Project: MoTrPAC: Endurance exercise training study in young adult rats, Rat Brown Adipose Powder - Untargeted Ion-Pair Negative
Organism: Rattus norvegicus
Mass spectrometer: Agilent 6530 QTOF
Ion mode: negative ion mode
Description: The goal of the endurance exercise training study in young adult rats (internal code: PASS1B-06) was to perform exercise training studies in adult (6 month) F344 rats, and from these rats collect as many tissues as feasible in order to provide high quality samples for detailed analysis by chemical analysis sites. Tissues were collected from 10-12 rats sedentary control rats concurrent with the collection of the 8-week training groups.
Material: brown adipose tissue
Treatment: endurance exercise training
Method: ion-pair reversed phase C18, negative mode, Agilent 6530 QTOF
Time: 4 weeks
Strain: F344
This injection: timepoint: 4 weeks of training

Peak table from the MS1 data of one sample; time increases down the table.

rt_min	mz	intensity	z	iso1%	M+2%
0.13	574.952	3.8e3	-	-	-
0.20	362.292	2.4e3	-	-	-
0.28	594.934	2.1e3	-	-	-
0.29	119.036	4.7e3	-	-	-
0.29	103.041	2.2e3	-	-	-
0.33	616.934	2.5e3	-	-	-
0.34	358.961	2.3e3	-	-	-
0.43	610.907	3.1e3	1	31	-
0.43	562.983	2.8e3	-	-	-
0.43	622.973	2.6e3	-	-	-
0.44	458.970	2.1e3	-	-	-
0.48	530.912	2.1e3	-	-	-
0.48	484.973	2.1e3	-	-	-
0.51	616.927	3.2e3	-	-	-
0.51	634.886	2.9e3	-	-	-
0.53	614.922	2.3e3	-	-	-
0.53	219.978	2.2e3	-	-	-
0.54	376.924	2.3e3	-	-	-
0.58	370.917	2.8e3	-	-	-
0.59	545.000	2.2e3	-	-	-
0.61	558.960	3.7e3	-	-	-
0.61	562.977	2.2e3	-	-	-
0.68	452.915	3.3e3	-	-	-
0.68	680.959	2.5e3	-	-	-
0.69	658.935	2.4e3	-	-	-
0.73	358.965	2.8e3	-	-	-
0.73	545.012	2.4e3	-	-	-
0.74	578.928	2.2e3	-	-	-
0.89	117.929	2.4e3	-	-	-
0.91	634.885	2.2e3	-	-	-
0.93	576.936	3.6e3	-	-	-
0.93	552.897	2.9e3	-	-	-
0.93	618.920	2.7e3	-	-	-
0.94	494.935	2.7e3	-	-	-
0.94	235.978	2.4e3	-	-	-
1.03	651.030	8.8e3	-	-	-
1.03	1033.977	3.1e3	-	-	-
1.04	758.965	8.7e3	-	-	-
1.04	285.038	4.9e3	-	-	-
1.06	254.976	7.9e3	-	-	-
1.06	1034.940	6.4e3	-	-	-
1.06	938.954	6.0e3	-	-	-
1.06	676.961	5.9e3	-	-	-
1.06	865.042	3.0e3	-	-	-
1.08	772.944	6.7e3	-	-	-
1.08	952.935	6.2e3	-	-	-
1.08	1116.949	6.1e3	-	-	-
1.08	1171.942	4.8e3	-	-	-
1.08	1000.957	4.7e3	-	-	-
1.08	918.942	3.9e3	-	-	-
1.08	999.964	3.6e3	-	-	-
1.08	870.922	3.5e3	-	-	-
1.08	505.076	3.1e3	-	-	-
1.08	799.017	3.1e3	-	-	-
1.09	924.868	1.0e4	-	-	-
1.09	961.951	9.4e3	1	87	-
1.09	716.931	9.0e3	-	-	-
1.09	452.937	8.8e3	-	-	-
1.09	700.956	8.3e3	-	-	-
1.09	814.911	8.2e3	-	-	-
1.09	1059.931	8.2e3	1	97	-
1.09	1076.903	7.9e3	-	-	-
1.09	782.961	7.5e3	-	-	-
1.09	1098.927	7.4e3	1	58	-
1.09	519.975	6.8e3	-	-	-
1.09	550.916	6.7e3	-	-	-
1.09	1106.853	6.6e3	-	-	-
1.09	1105.920	6.5e3	-	-	-
1.09	1008.926	6.5e3	-	-	-
1.09	1016.926	6.3e3	-	-	-
1.09	1089.941	5.9e3	-	-	-
1.09	912.892	5.9e3	-	-	-
1.09	1174.889	5.7e3	-	-	-
1.09	1048.945	5.4e3	-	-	-
1.09	1179.944	5.4e3	1	101	61
1.09	827.890	5.4e3	-	-	-
1.09	1170.994	4.9e3	-	-	-
1.09	1022.852	4.7e3	-	-	-
1.09	1142.935	4.7e3	-	-	-
1.09	634.925	4.7e3	-	-	-
1.09	241.003	4.7e3	-	-	-
1.09	1091.882	4.7e3	-	-	-
1.09	1081.966	4.7e3	-	-	-
1.09	1130.946	4.6e3	1	109	-
1.09	503.998	4.6e3	-	-	-
1.09	520.972	4.2e3	-	-	-
1.09	1015.933	4.0e3	-	-	-
1.09	1023.920	3.6e3	-	-	-
1.09	1119.943	3.3e3	-	-	-
1.09	1132.450	3.2e3	-	-	-
1.09	1139.444	3.1e3	-	-	-
1.09	701.035	3.1e3	-	-	-
1.09	437.966	3.0e3	-	-	-
1.09	1123.457	2.5e3	-	-	-
1.11	337.984	1.1e4	-	-	-
1.11	1057.045	1.1e4	-	-	-
1.11	880.938	9.6e3	-	-	-
1.11	1104.854	9.6e3	-	-	-
1.11	896.915	9.1e3	-	-	-
1.11	994.897	8.2e3	-	-	-
